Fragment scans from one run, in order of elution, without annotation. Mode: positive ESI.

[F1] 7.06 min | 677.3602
283.2603 122
309.1175 70
337.1026 100
365.1316 159
366.1392 89
557.3991 271
558.4080 83
573.3994 74
675.4565 89
677.3532 999

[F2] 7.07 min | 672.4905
205.1006 152
251.0824 114
277.1066 133
283.2585 198
311.2969 179
557.3959 228
575.4135 999
576.4178 308
577.4197 133
672.4860 216

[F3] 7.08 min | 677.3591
133.0862 314
283.2662 642
309.2762 514
311.2938 799
337.1015 328
365.1360 735
513.3681 392
557.4000 999
558.4067 592
675.4547 828

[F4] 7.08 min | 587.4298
133.0834 228
283.2649 155
311.2924 92
509.4071 178
578.4245 101
578.9058 327
579.9012 105
581.3928 127
581.9011 127
587.4214 999

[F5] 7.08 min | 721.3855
239.0898 59
309.2859 59
311.2940 75
570.7802 57
601.4329 265
602.4357 144
603.4364 57
621.4398 124
718.4413 56
721.3750 999

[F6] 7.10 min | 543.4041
133.0828 369
199.1285 185
454.7812 172
534.8829 999
535.3441 185
535.3887 598
535.8823 229
537.8563 229
539.6741 185
540.4034 280

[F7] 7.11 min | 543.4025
117.0912 56
133.0856 113
494.8423 58
532.3904 52
534.8827 247
535.3815 193
537.3604 92
537.8557 84
541.3814 62
543.3972 999

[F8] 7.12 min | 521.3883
133.0827 66
414.7619 88
470.3504 92
475.3046 95
512.8712 619
513.3707 172
513.8704 121
514.3712 75
515.3529 121
521.3845 999

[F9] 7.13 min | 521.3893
133.0847 79
406.2447 74
414.7597 84
472.8274 85
512.8701 529
513.3704 209
513.8765 127
515.3494 167
515.8548 87
521.3837 999

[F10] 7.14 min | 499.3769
133.0842 167
421.1897 125
448.3438 130
450.8120 116
490.8589 860
491.3629 598
491.8565 183
493.3329 234
493.8340 197
499.3702 999

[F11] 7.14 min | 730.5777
173.1522 231
177.1171 101
231.1962 283
283.2566 101
289.2310 113
311.2914 231
427.2122 92
713.5320 141
714.5344 127
730.5685 999

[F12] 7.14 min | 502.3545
133.0840 315
490.8572 975
491.3591 782
493.3367 528
493.8369 418
494.3468 266
499.3719 926
499.8740 999
500.3704 287
502.3502 816

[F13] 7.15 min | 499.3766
133.0852 130
350.2789 72
392.7492 96
490.8578 880
491.3584 671
491.8620 215
493.3332 256
493.8376 122
497.3600 83
499.3705 999

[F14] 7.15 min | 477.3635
133.0852 149
362.2275 112
370.7344 167
373.2099 158
468.8471 999
469.3451 550
469.8406 200
470.3474 97
471.3231 541
471.8239 335

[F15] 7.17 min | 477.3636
133.0860 92
177.1122 80
276.1569 62
362.2202 106
373.2117 92
468.8434 999
469.3471 419
469.8475 75
471.3194 460
471.8217 250

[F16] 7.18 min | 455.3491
340.2079 206
348.7185 142
349.2275 109
351.1967 143
446.8301 999
447.3313 410
447.8344 135
449.3078 875
449.8080 149
450.3047 107

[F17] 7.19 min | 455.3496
133.0849 139
340.2043 134
351.2012 115
438.3148 107
446.8322 999
447.3314 629
447.8279 317
449.3081 658
449.8094 252
450.3062 121

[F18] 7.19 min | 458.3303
285.2745 181
333.1806 201
351.1978 205
446.8289 375
447.3322 379
449.3075 999
449.8139 689
450.3100 222
455.3465 242
458.3250 407

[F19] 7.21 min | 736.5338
133.0811 41
283.2632 171
284.2701 48
311.2943 151
312.2935 71
503.3120 48
729.7963 41
732.5729 45
733.5849 75
736.5259 999

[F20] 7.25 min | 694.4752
133.0842 199
134.0935 79
283.2615 999
284.2639 218
311.2913 238
481.2520 81
686.0954 156
691.4370 215
691.7812 387
692.1096 220

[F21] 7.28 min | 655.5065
133.0848 260
177.1103 281
283.2610 999
284.2619 336
311.2916 575
329.3022 367
652.9164 289
653.4147 427
653.9173 434
655.4969 497

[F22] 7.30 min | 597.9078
111.0413 102
133.0847 179
283.2621 999
284.2662 406
311.2925 453
312.2928 128
419.2330 91
590.3864 87
594.8733 100
595.3696 142

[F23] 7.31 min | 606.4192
283.2621 818
284.2650 221
311.2928 125
597.8994 125
598.0533 66
598.4001 68
598.9039 63
600.3848 58
603.7273 60
606.4123 999

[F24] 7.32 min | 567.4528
133.0849 153
155.0684 49
177.1099 62
221.1379 54
283.2624 999
284.2656 253
285.2740 55
311.2966 65
371.2266 79
564.8650 118

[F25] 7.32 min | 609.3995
133.0850 116
283.2623 999
284.2653 175
311.2952 69
597.8987 78
598.3963 93
600.3759 99
606.4093 425
606.9150 394
607.4096 357

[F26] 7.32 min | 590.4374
133.0841 80
283.2604 999
284.2653 297
285.2695 85
311.2960 135
578.8616 86
586.8768 111
587.3789 156
587.8854 125
590.4296 840

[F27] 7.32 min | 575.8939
133.0844 106
283.2623 999
284.2664 148
568.3604 145
568.7065 89
572.8524 100
573.3976 96
573.8409 87
574.3851 100
575.8884 283

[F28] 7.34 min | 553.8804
133.0852 62
283.2618 999
284.2658 311
285.2695 40
311.2930 76
531.8677 38
550.8350 62
551.3394 82
551.8468 61
553.8729 370

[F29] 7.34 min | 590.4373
133.0853 158
221.1364 105
254.1468 85
283.2626 999
284.2652 272
311.2932 239
312.2974 88
580.3777 155
588.3682 79
590.4292 482

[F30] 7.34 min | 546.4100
99.0434 45
133.0852 57
177.1104 82
239.2383 54
274.1381 39
283.2618 999
284.2650 286
534.8320 61
542.8466 41
546.4044 451

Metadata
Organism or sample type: Homo sapiens
Instrument: maXis
Study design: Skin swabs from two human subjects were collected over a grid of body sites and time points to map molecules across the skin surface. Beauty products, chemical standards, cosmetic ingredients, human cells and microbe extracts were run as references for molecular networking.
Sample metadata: material: skin swab
Dataset: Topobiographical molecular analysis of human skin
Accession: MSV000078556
